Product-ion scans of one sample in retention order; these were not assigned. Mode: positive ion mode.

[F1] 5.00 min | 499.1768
95.0786;0.93  124.0786;0.86  179.9795;0.75  185.1399;0.96  196.1196;0.91  220.0983;0.86  257.1516;0.79  269.0569;0.82  285.0831;0.89  307.0654;1.00  308.0532;0.86  311.9886;0.73  315.0156;0.75  421.3250;0.82

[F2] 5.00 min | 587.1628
129.8689;0.38  244.1952;0.35  285.0726;0.70  286.0713;0.39  307.0554;1.00  323.0223;0.38  339.9725;0.37  341.0307;0.44  341.0555;0.32  357.9948;0.42  359.0141;0.36  359.0416;0.40  361.0554;0.33  525.1581;0.47

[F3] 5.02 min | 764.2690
156.9529;0.17  215.0608;0.14  270.0538;0.17  271.0686;0.16  284.9691;0.15  285.0764;1.00  286.0753;0.23  287.0773;0.23  307.0609;0.15  351.0326;0.14  370.9630;0.14  434.1935;0.32  576.1158;0.14  627.5966;0.15

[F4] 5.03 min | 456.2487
169.1004;0.33  170.0179;0.33  171.1382;0.27  246.0901;0.24  339.9973;0.34  341.0256;0.27  356.1939;1.00  357.2575;0.20  358.0065;0.24  358.1985;0.20  400.1786;0.27  412.2079;0.26  419.2690;0.20  430.9763;0.23

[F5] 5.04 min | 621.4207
254.0177;0.05  285.0864;0.05  309.0775;0.04  323.0138;0.04  331.2013;0.05  356.0881;0.04  357.9739;0.04  369.1326;0.04  527.3672;0.04  535.4743;0.06  564.0320;0.05  576.2251;0.05  598.3823;0.05  621.4181;1.00

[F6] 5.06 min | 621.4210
224.0103;0.02  295.0941;0.02  329.0442;0.02  359.0012;0.03  359.0314;0.02  389.2533;0.03  434.8689;0.03  436.1273;0.02  469.9951;0.02  471.0140;0.02  512.8929;0.02  599.3129;0.02  614.0388;0.02  621.4196;1.00

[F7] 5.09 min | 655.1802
238.9977;0.51  247.9421;0.25  254.0204;0.73  255.0250;0.18  258.0097;0.23  301.2105;0.21  324.2138;0.20  339.0833;1.00  364.9427;0.21  429.7917;0.20  446.8542;0.20  498.2157;0.19  509.4510;0.19  566.2938;0.22

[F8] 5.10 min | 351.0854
116.9739;0.38  151.9174;0.35  155.0835;0.40  157.0253;0.36  208.1073;0.26  221.0416;0.25  224.0125;1.00  224.0671;0.31  230.7419;0.36  237.7816;0.30  248.9459;0.34  263.0129;0.33  267.1382;0.43  276.9529;0.33

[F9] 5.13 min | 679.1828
126.0554;0.21  224.0122;1.00  225.0171;0.22  226.0198;0.27  255.1421;0.22  264.9564;0.26  351.0817;0.32  353.0980;0.24  354.0861;0.24  367.1933;0.22  371.1665;0.28  378.8129;0.22  551.1552;0.25  642.9873;0.23

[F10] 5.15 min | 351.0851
127.8897;0.28  146.8672;0.21  149.0995;0.25  155.0512;0.20  157.0651;0.20  184.0233;0.26  224.0107;1.00  232.8112;0.22  242.0200;0.25  277.9272;0.20  290.8891;0.22  291.1132;0.29  347.0649;0.26  349.1908;0.31

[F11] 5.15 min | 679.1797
184.0287;0.17  224.0077;1.00  224.0312;0.26  225.0175;0.46  241.0457;0.21  291.0317;0.19  314.1615;0.18  351.0287;0.26  351.0852;0.74  352.0799;0.20  354.2692;0.18  482.8317;0.21  514.5032;0.19  538.7866;0.22

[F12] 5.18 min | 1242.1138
239.1274;0.13  267.1376;0.10  306.1106;0.12  314.6873;0.11  320.9604;0.13  321.1102;1.00  322.1164;0.30  323.1096;0.19  325.1888;0.12  558.8815;0.10  758.8733;0.10  943.9676;0.13  1000.6119;0.10  1084.5220;0.10

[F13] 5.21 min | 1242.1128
178.2111;0.14  321.0283;0.15  321.1116;1.00  322.1130;0.28  339.1317;0.14  512.1273;0.15  779.1507;0.15  859.6673;0.17  872.1770;0.13  880.5610;0.15  889.8340;0.15  959.3506;0.13  1040.1160;0.18  1233.2163;0.19

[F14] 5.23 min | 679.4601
175.9624;0.12  247.0931;0.14  249.1246;0.18  393.1463;0.15  397.1382;0.17  402.8022;0.16  433.0568;0.15  457.0375;0.13  499.0549;0.14  562.4158;0.15  565.1188;0.13  602.1907;0.13  611.0977;0.13  679.4548;1.00

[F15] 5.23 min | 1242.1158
158.9639;0.27  306.0896;0.28  317.1351;0.34  321.1047;1.00  323.1355;0.25  339.1534;0.28  555.8084;0.27  566.3070;0.33  598.2801;0.28  693.7308;0.40  787.6006;0.28  922.6954;0.32  944.0740;0.31  958.1359;0.25

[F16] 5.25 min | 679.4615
200.9598;0.06  213.1123;0.07  240.9620;0.08  288.9335;0.08  304.8616;0.07  306.1139;0.08  320.9495;0.06  424.9399;0.07  442.8192;0.06  496.9760;0.08  518.7324;0.07  547.9626;0.06  677.4404;0.06  679.4561;1.00

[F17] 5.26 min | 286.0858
139.0060;0.32  147.0432;0.22  147.1301;0.19  169.0588;0.28  173.0623;0.24  180.0542;0.24  180.0916;0.24  200.0580;0.22  203.0361;0.24  241.0547;0.22  270.0490;1.00  271.0600;0.20  272.0558;0.20  274.1177;0.21

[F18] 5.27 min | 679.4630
107.9689;0.03  134.9969;0.02  198.1147;0.02  284.8948;0.02  371.2425;0.02  396.9834;0.02  504.3373;0.02  522.9385;0.02  524.3093;0.03  583.7598;0.03  616.2892;0.03  672.9052;0.02  677.9017;0.02  679.4612;1.00

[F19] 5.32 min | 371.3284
109.0968;0.31  146.0024;0.25  149.0191;0.29  174.9103;0.27  178.9555;0.23  184.9610;0.25  195.0533;0.23  210.9906;0.21  244.0052;0.30  249.1400;0.45  250.9118;0.22  268.2651;1.00  269.2787;0.30  324.3634;0.30

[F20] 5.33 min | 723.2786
154.9964;0.31  198.0333;0.40  212.2298;0.40  224.0099;0.31  259.0955;0.34  309.0779;0.69  311.0994;0.32  353.1122;0.29  437.1953;1.00  438.1940;0.33  439.1953;0.30  453.1478;0.29  586.2432;0.30  721.5078;0.45

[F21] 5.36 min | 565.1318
112.9595;0.41  151.0742;0.36  154.9368;0.35  224.9401;0.43  317.0389;0.43  324.2557;0.44  344.0378;0.43  353.0991;0.38  418.0990;0.32  420.0506;0.39  437.1926;0.83  451.1458;0.40  563.3802;0.66  565.1319;1.00

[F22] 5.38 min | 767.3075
148.8129;0.13  224.0076;0.12  226.0345;0.11  294.0853;0.09  353.0984;0.67  353.2135;0.09  354.1054;0.28  437.1935;1.00  438.1996;0.24  438.6955;0.10  439.1474;0.09  453.1655;0.11  454.1744;0.10  680.2620;0.10

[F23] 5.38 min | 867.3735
182.0146;0.06  202.2571;0.06  333.7251;0.07  353.0901;0.05  354.8575;0.06  399.4541;0.08  438.1996;0.06  450.9439;0.06  453.1679;1.00  453.8818;0.06  454.1727;0.37  455.1693;0.21  456.3019;0.07  594.0768;0.06

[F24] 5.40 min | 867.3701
134.9994;0.07  186.8121;0.08  255.8482;0.09  376.2180;0.08  385.3993;0.08  403.9420;0.09  453.1700;1.00  454.1715;0.29  455.1729;0.20  456.1783;0.12  469.8013;0.08  532.8026;0.08  582.7416;0.09  774.7795;0.08

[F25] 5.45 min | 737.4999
135.0036;0.14  226.9595;0.15  237.1520;0.16  260.9599;0.13  279.0192;0.15  312.0336;0.15  351.0800;0.13  437.2170;0.15  529.3608;0.13  540.0424;0.14  556.7462;0.14  602.0234;0.16  604.1299;0.13  737.5015;1.00

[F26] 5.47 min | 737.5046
129.9890;0.11  274.1669;0.12  326.0395;0.10  357.0272;0.13  381.8976;0.11  384.9101;0.11  386.6731;0.09  447.2863;0.10  452.8203;0.09  498.7475;0.10  566.2020;0.09  593.0865;0.10  723.3606;0.10  737.4995;1.00

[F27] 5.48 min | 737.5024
128.9588;0.04  134.0367;0.04  248.1799;0.04  262.1707;0.04  308.9061;0.04  388.4446;0.05  443.0121;0.04  494.1230;0.04  511.2172;0.04  523.4076;0.05  603.4026;0.05  659.3650;0.04  702.8345;0.04  737.5049;1.00

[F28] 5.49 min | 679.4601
219.0219;0.41  248.2270;0.36  326.9102;0.38  397.9239;0.32  412.1955;0.37  437.1942;0.42  455.9277;0.36  473.1197;0.36  491.1236;0.36  538.4122;0.37  566.0466;0.33  568.1557;0.44  677.4356;0.60  679.4631;1.00

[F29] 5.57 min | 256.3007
105.0716;0.38  131.0807;0.16  180.9153;0.31  187.0323;0.28  234.9509;0.48  254.2396;0.41  256.3001;1.00

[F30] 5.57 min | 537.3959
119.9087;0.29  136.0860;0.37  240.0978;0.40  265.9839;0.32  285.0058;0.29  306.9538;0.28  339.0508;0.32  345.9200;0.26  355.0336;0.26  370.1045;0.30  438.1911;0.29  519.3947;0.32  535.3547;0.37  537.3906;1.00

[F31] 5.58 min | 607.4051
150.0439;0.27  186.0998;0.23  223.1264;0.25  226.9480;0.26  227.1279;0.26  270.0274;0.32  288.7510;0.22  327.9366;0.27  360.0275;0.24  376.8741;0.21  399.0244;0.26  414.8423;0.31  605.4219;0.22  607.4070;1.00

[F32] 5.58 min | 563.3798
138.0924;0.23  175.0264;0.22  213.0456;0.21  227.0859;0.19  273.7852;0.26  274.8928;0.16  323.0353;0.16  337.1113;0.22  366.9296;0.18  430.9512;0.23  436.9754;0.18  512.3068;0.19  561.3826;0.17  563.3771;1.00

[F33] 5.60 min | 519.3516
98.9740;0.11  124.9994;0.14  184.0754;0.35  185.0776;0.17  218.9305;0.13  224.0131;0.14  250.1906;0.14  274.0684;0.14  279.0829;0.12  280.1978;0.12  424.6610;0.11  437.1949;0.15  495.5618;0.10  519.3499;1.00

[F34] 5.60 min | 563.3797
119.0602;0.17  147.0795;0.17  239.1212;0.20  240.9435;0.19  337.1106;0.28  338.9518;0.27  364.1896;0.22  376.0167;0.16  426.9239;0.16  430.8519;0.19  542.9705;0.19  560.8026;0.21  561.3721;0.18  563.3729;1.00

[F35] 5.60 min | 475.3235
132.9902;0.24  185.7931;0.20  255.0272;0.21  258.8555;0.15  318.1922;0.15  333.1471;0.24  336.9066;0.15  343.2525;0.21  374.1396;0.18  375.1335;0.21  387.1551;0.18  388.3225;0.22  405.1584;0.20  475.3206;1.00

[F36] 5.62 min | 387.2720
145.1045;0.14  148.9173;0.23  182.9421;0.25  193.1570;0.11  203.1553;0.12  214.1306;0.16  240.9282;0.18  269.2529;0.18  296.1812;0.17  313.1991;0.11  325.1530;0.16  341.2349;0.10  385.0981;0.13  387.2724;1.00

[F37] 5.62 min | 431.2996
133.0613;0.27  153.0945;0.35  213.0079;0.28  221.8439;0.20  230.7719;0.27  239.0813;0.23  255.1767;0.22  289.2823;0.27  293.1576;0.22  348.1150;0.16  353.1237;0.18  371.1461;0.16  390.8530;0.22  431.2996;1.00

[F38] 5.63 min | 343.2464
145.1045;0.21  180.9127;0.37  187.0296;0.44  217.0500;0.28  282.2874;0.40  303.1406;0.32  312.1504;0.30  343.2416;1.00

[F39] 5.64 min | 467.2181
107.9649;0.34  137.0188;0.39  157.0967;0.67  191.0303;0.35  211.0461;0.28  223.1088;0.33  247.0715;0.33  249.0809;0.33  269.0800;1.00  270.0975;0.38  293.0556;0.35  295.1020;0.77  326.8494;0.33  382.1864;0.39

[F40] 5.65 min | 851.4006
175.0766;0.20  242.9313;0.23  272.9792;0.18  323.1680;0.24  365.1081;0.17  435.0932;0.16  435.1721;0.19  437.0924;0.16  437.1978;1.00  441.0167;0.17  446.7908;0.24  503.9135;0.19  593.0687;0.18  753.5323;0.18

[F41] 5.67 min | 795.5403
121.8630;0.17  223.0940;0.17  323.1503;0.15  344.0352;0.20  357.1411;0.16  371.0092;0.16  403.2144;0.19  443.0840;0.17  459.1255;0.20  590.7881;0.25  681.2909;0.21  689.1630;0.20  788.1381;0.17  795.5383;1.00

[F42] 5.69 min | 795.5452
163.0324;0.10  282.9066;0.09  292.8580;0.09  335.8557;0.10  337.8758;0.09  362.9074;0.09  457.7702;0.09  563.7009;0.09  579.7906;0.10  581.6755;0.09  727.4503;0.10  746.8436;0.09  792.2946;0.13  795.5455;1.00

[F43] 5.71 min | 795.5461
156.9429;0.07  254.9034;0.08  282.9399;0.09  293.0486;0.07  410.9359;0.08  417.9738;0.09  483.1773;0.08  485.8014;0.09  539.4011;0.10  559.8137;0.10  563.3699;0.07  645.5983;0.07  783.1055;0.08  795.5454;1.00

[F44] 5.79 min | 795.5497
216.9152;0.43  219.0633;0.43  250.1499;0.42  267.7300;0.46  339.2159;0.47  350.8834;0.41  425.2112;0.52  460.1790;0.48  510.2100;0.42  527.1574;0.46  528.8175;0.47  578.0712;0.47  793.5345;0.47  795.5441;1.00

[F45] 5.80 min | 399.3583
123.1273;0.50  134.9993;0.48  156.1013;0.34  183.0014;0.50  201.0023;0.39  204.9722;0.32  232.8780;0.30  273.0975;0.33  286.1461;0.30  293.1815;0.40  295.1922;0.38  296.2882;1.00  297.3100;0.50  385.1803;0.31

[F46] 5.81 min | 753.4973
147.1063;0.40  237.1253;0.26  271.9018;0.40  301.2001;0.33  313.9644;0.32  339.9241;0.33  371.1626;0.38  377.1684;0.36  450.1291;0.36  492.7930;0.34  537.3975;0.30  622.6409;0.28  655.5029;0.35  753.4941;1.00

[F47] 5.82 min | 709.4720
272.1021;0.12  316.0768;0.16  343.1323;0.12  382.8834;0.11  403.1905;0.14  519.9354;0.11  529.4956;0.14  589.0770;0.12  593.3792;0.11  620.7501;0.11  666.7612;0.12  701.9706;0.13  707.4515;0.19  709.4709;1.00

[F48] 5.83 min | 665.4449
107.9621;0.08  127.0383;0.07  241.1789;0.07  273.8845;0.08  332.1894;0.07  333.9074;0.08  343.1131;0.08  350.7719;0.07  438.1919;0.09  511.1912;0.08  537.9191;0.07  538.4224;0.07  612.3540;0.07  665.4464;1.00

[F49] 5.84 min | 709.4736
175.0372;0.19  200.9208;0.15  268.9073;0.20  308.8332;0.16  440.3193;0.19  441.2135;0.22  448.1974;0.18  538.4085;0.19  539.4019;0.16  544.4335;0.19  591.0400;0.16  661.4786;0.15  707.4659;0.28  709.4758;1.00

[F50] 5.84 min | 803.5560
104.1040;0.18  225.1470;0.17  307.0974;0.17  363.8145;0.19  456.8895;0.17  534.0210;0.22  537.2776;0.20  537.3914;1.00  538.4056;0.44  539.4218;0.18  572.0297;0.17  645.8521;0.18  670.3328;0.17  794.6555;0.22

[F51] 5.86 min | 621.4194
131.0489;0.06  242.9536;0.06  343.1312;0.05  352.7874;0.06  406.7508;0.07  432.3161;0.07  513.0689;0.06  523.8225;0.05  564.3248;0.07  577.3353;0.06  579.3401;0.05  596.2767;0.06  619.4017;0.05  621.4193;1.00

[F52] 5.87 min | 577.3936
121.0645;0.06  129.9870;0.05  240.9129;0.07  256.8839;0.08  262.9030;0.06  280.9116;0.08  302.8221;0.07  308.2317;0.08  313.2099;0.09  352.1746;0.07  380.1309;0.06  505.7469;0.09  533.3585;0.06  577.3925;1.00

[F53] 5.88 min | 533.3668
183.0716;0.07  183.1093;0.10  217.0327;0.07  261.9553;0.07  270.7118;0.07  287.2045;0.08  316.8132;0.07  320.1484;0.07  436.2441;0.07  439.4634;0.07  441.9871;0.07  452.7975;0.07  476.9637;0.08  533.3674;1.00

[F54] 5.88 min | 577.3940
136.1628;0.08  161.0916;0.06  204.0331;0.06  236.9384;0.07  237.0793;0.06  248.8046;0.09  263.1453;0.11  298.1750;0.07  323.7409;0.07  374.8643;0.07  378.1740;0.07  402.2359;0.06  489.8813;0.07  577.3925;1.00

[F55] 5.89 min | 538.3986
196.9458;0.85  253.0039;0.87  260.0518;1.00  260.1384;0.96  275.9138;0.83  302.8846;0.70  317.1108;0.81  336.8999;0.72  369.0529;0.87  370.1434;0.77  451.4898;0.77  535.3695;0.94  536.3599;0.81  538.4058;0.85

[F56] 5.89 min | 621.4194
103.8949;0.43  241.0057;0.44  259.1026;0.47  295.1549;0.36  309.3300;0.39  412.0143;0.54  450.1291;0.38  493.2614;0.56  498.8423;0.35  537.3975;0.45  563.3752;0.41  574.1592;0.52  575.2996;0.50  621.4263;1.00

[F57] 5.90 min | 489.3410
125.0607;0.10  129.9826;0.07  155.0241;0.09  186.9917;0.12  262.9871;0.07  305.3280;0.09  351.1372;0.09  363.1465;0.08  401.1748;0.07  408.2296;0.08  418.7885;0.08  419.1714;0.08  434.2594;0.11  489.3373;1.00

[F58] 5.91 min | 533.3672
149.0462;0.18  152.8830;0.18  250.8242;0.28  284.2205;0.16  343.1388;0.16  349.0518;0.20  354.8691;0.25  363.9738;0.21  392.3226;0.22  415.1024;0.23  434.7365;0.20  448.2941;0.25  481.8007;0.22  533.3669;1.00

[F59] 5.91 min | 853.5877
169.0255;0.16  175.1057;0.18  224.9170;0.20  226.9603;0.17  337.0935;0.18  353.1279;0.22  466.0902;0.19  509.2983;0.16  525.0397;0.20  537.3928;0.16  554.8525;0.16  647.0107;0.20  808.0024;0.31  853.5934;1.00

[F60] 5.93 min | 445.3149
101.0641;0.06  135.8819;0.07  161.0183;0.09  164.0173;0.08  180.0865;0.07  229.0729;0.06  249.1342;0.08  293.0965;0.09  317.8979;0.07  343.9649;0.12  400.2423;0.07  426.2215;0.05  437.2005;0.08  445.3174;1.00

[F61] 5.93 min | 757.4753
100.9521;0.08  177.0175;0.10  206.8916;0.08  228.1521;0.10  275.0515;0.09  324.8625;0.09  360.8893;0.10  372.1562;0.08  374.0977;0.09  443.8592;0.13  507.2743;0.11  576.4599;0.08  743.7465;0.09  757.4702;1.00

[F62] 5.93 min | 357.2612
130.8895;0.05  133.1442;0.13  162.9333;0.22  165.1305;0.19  186.9018;0.19  216.9387;0.15  226.1573;0.21  292.8954;0.16  296.3013;0.18  305.3417;0.12  349.0963;0.17  357.2641;1.00

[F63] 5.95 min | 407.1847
110.0993;0.37  124.0500;0.43  147.9088;0.49  158.0721;0.34  162.9969;0.38  212.9646;0.38  291.9494;0.33  297.1551;0.46  305.9961;0.37  345.2065;0.33  405.2031;0.34  407.1799;1.00

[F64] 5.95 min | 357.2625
98.9722;0.59  157.9720;0.95  248.9459;1.00  270.3157;0.85  298.0134;0.82  329.0986;0.85

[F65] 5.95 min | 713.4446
117.0923;0.12  171.0654;0.14  243.1238;0.11  271.1508;0.11  355.0641;0.12  372.1794;0.11  389.1516;0.11  435.2429;0.14  479.2702;0.10  606.5413;0.11  654.0667;0.14  672.5811;0.10  701.9335;0.10  713.4417;1.00

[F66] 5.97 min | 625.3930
123.9192;0.05  172.0742;0.07  183.1038;0.06  199.0966;0.10  215.0900;0.05  287.1457;0.07  291.9118;0.06  303.1401;0.07  347.1726;0.06  376.1290;0.06  513.2581;0.08  622.4338;0.06  623.2811;0.07  625.3922;1.00

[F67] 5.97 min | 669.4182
142.0592;0.10  200.1089;0.13  238.9368;0.11  246.1150;0.10  331.1698;0.11  357.1521;0.10  366.9146;0.10  371.1563;0.10  389.1670;0.10  407.1844;0.13  421.6768;0.10  428.8387;0.10  435.2384;0.10  669.4187;1.00

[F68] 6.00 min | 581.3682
199.1076;0.08  215.0751;0.08  224.9375;0.06  230.1151;0.06  275.9398;0.06  294.7920;0.07  295.2227;0.06  320.1620;0.07  322.2166;0.07  330.8805;0.06  331.1802;0.07  351.8530;0.07  402.8381;0.06  581.3647;1.00

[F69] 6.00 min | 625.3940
188.0680;0.12  242.9620;0.13  257.1324;0.10  278.8635;0.11  309.0634;0.10  312.3014;0.10  422.4450;0.12  431.5173;0.12  459.0565;0.12  493.8795;0.12  537.3727;0.10  555.1562;0.12  622.4317;0.11  625.3920;1.00

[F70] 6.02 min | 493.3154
155.0784;0.12  156.0763;0.11  186.0890;0.11  200.0991;0.13  212.9672;0.11  230.0105;0.12  243.1389;0.11  291.9933;0.15  306.3822;0.11  359.4160;0.12  401.1423;0.11  419.1771;0.11  422.2243;0.11  493.3144;1.00

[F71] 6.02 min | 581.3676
147.1544;0.18  156.9478;0.21  183.1064;0.22  200.1087;0.20  297.9512;0.24  343.6620;0.19  357.1443;0.29  450.1509;0.21  451.9544;0.24  489.0572;0.20  519.3085;0.18  578.2862;0.22  579.6894;0.21  581.3609;1.00

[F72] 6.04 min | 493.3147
131.0829;0.13  154.0909;0.14  155.0733;0.29  156.0762;0.13  184.1013;0.15  210.0061;0.13  229.9500;0.12  243.1201;0.12  257.9244;0.14  381.2032;0.14  387.1471;0.12  402.8579;0.13  456.2334;0.13  493.3135;1.00

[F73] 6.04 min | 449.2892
111.0576;0.14  149.1212;0.13  177.8417;0.12  236.1267;0.11  337.1585;0.14  365.1577;0.12  367.1543;0.14  370.1387;0.11  372.1594;0.12  378.2699;0.11  397.9276;0.11  402.1631;0.11  406.1547;0.15  449.2893;1.00

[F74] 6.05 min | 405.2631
105.0685;0.25  133.0603;0.25  217.9597;0.26  260.8381;0.21  274.8926;0.16  279.8979;0.26  284.2635;0.19  299.1408;0.25  303.1750;0.25  305.2856;0.18  308.9129;0.22  313.0368;0.29  390.3767;0.34  405.2614;1.00

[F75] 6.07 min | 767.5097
146.9804;0.15  154.9692;0.12  173.0360;0.12  239.9342;0.14  322.0235;0.16  353.8380;0.15  357.1436;0.22  383.9464;0.14  428.1417;0.14  505.3656;0.17  538.4014;0.14  612.3425;0.12  765.4968;0.27  767.5167;1.00

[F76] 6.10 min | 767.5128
279.1624;0.25  321.1387;0.26  366.4184;0.27  370.3528;0.25  371.1671;0.37  371.3725;0.24  372.3781;0.24  381.9910;0.25  465.1870;0.28  577.1039;0.25  644.8844;0.25  678.0668;0.25  765.5070;0.28  767.5093;1.00

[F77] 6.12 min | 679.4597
102.0728;0.15  357.1411;0.10  365.1557;0.10  371.1539;0.11  372.1739;0.10  373.1042;0.10  384.1607;0.15  392.8380;0.12  410.3342;0.10  416.0587;0.13  525.3483;0.11  565.3831;0.10  677.4346;0.12  679.4548;1.00

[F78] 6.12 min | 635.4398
142.0304;0.10  308.9442;0.09  312.1182;0.11  332.8706;0.08  357.1476;0.09  358.8987;0.11  365.1381;0.08  371.1577;0.08  372.1707;0.10  374.1622;0.08  493.2998;0.08  574.1146;0.10  633.4273;0.10  635.4342;1.00

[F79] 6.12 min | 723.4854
149.9584;0.34  172.9626;0.51  306.9464;0.41  338.9441;0.34  365.1241;0.38  373.1764;0.49  389.0288;0.40  426.8741;1.00  431.1158;0.40  440.2176;0.38  475.0864;0.39  487.2448;0.49  546.0815;0.38  723.4857;0.90

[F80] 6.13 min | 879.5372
179.0353;0.33  180.9954;0.29  234.0849;0.27  357.1664;0.27  359.2343;0.28  365.1324;0.74  366.1484;0.42  366.2164;0.28  403.1173;0.34  421.2386;0.27  446.9159;0.29  451.1967;0.29  537.3867;1.00  760.8032;0.25

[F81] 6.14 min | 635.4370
129.9826;0.05  226.9570;0.05  251.9256;0.05  319.8316;0.05  354.9218;0.05  372.1680;0.07  381.2807;0.05  383.1795;0.05  413.1625;0.05  420.1947;0.05  577.3352;0.05  582.2425;0.05  618.5357;0.06  635.4363;1.00

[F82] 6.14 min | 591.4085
132.0854;0.07  135.0018;0.08  240.9811;0.06  338.8242;0.08  357.2239;0.07  433.8200;0.08  495.4565;0.08  519.2867;0.06  522.9760;0.07  537.1254;0.07  559.8568;0.09  563.7911;0.08  589.4056;0.07  591.4122;1.00

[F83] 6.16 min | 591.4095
120.0899;0.07  156.9457;0.07  213.2437;0.08  220.9264;0.08  309.3373;0.07  357.1452;0.07  383.8853;0.08  463.1263;0.06  549.2509;0.07  549.2835;0.09  568.3658;0.06  568.6411;0.07  577.1294;0.06  591.4059;1.00

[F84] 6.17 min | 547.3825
117.9663;0.10  158.9618;0.06  169.9040;0.07  174.0907;0.06  182.8995;0.07  253.1466;0.08  282.9003;0.08  293.9357;0.06  320.3339;0.06  343.2718;0.09  393.9409;0.07  426.3249;0.08  545.3383;0.07  547.3834;1.00

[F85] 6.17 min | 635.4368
226.2654;0.30  226.9441;0.38  275.8975;0.39  301.1244;0.31  343.0690;0.35  357.1428;0.42  359.1377;0.31  366.1326;0.30  402.1764;0.29  468.2458;0.34  501.1227;0.34  549.0690;0.38  609.7322;0.28  635.4454;1.00

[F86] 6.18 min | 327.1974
104.0614;0.45  105.0342;0.49  133.1077;0.43  151.0137;0.65  162.8268;0.44  164.8879;0.44  167.0863;0.44  171.0135;0.42  186.2229;1.00  231.1353;0.53  241.1141;0.39  274.1152;0.38  281.2824;0.52  295.9250;0.61

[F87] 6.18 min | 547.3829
123.0809;0.09  125.0606;0.13  140.9607;0.09  150.0758;0.10  158.9641;0.08  161.0966;0.09  333.1693;0.08  350.8425;0.09  350.9320;0.10  371.8530;0.09  423.2191;0.07  481.8791;0.08  545.3994;0.08  547.3821;1.00

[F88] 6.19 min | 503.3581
95.0905;0.09  102.8749;0.09  140.9961;0.08  261.1151;0.08  371.0053;0.08  371.1774;0.17  384.8915;0.08  390.1808;0.08  401.1587;0.10  424.1399;0.08  434.1514;0.08  435.9863;0.12  501.3256;0.08  503.3567;1.00

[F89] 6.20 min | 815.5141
167.0620;0.13  230.1104;0.17  259.9586;0.18  315.1891;0.14  335.8375;0.14  357.1447;0.13  373.1629;0.15  399.1362;0.13  407.2367;0.13  515.0680;0.16  538.3943;0.24  636.0765;0.13  683.4899;0.14  815.5062;1.00

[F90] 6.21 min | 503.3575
164.9412;0.08  186.9180;0.12  204.0585;0.13  226.2560;0.11  336.2021;0.09  356.9225;0.09  405.8559;0.08  406.8268;0.14  419.1798;0.10  431.1744;0.09  432.1503;0.08  488.0894;0.09  496.1249;0.11  503.3567;1.00

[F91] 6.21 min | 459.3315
104.1079;0.10  143.0929;0.09  189.0438;0.06  201.9374;0.06  290.9705;0.07  295.7395;0.08  344.6885;0.09  364.0265;0.06  389.6735;0.07  392.1880;0.07  399.2512;0.06  420.6514;0.07  455.4180;0.09  459.3311;1.00

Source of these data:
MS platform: maXis
Method: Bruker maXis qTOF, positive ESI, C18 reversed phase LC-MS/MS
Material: natural product library compound MLS001047529
Run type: standard
Title: NIH Natural Products Library
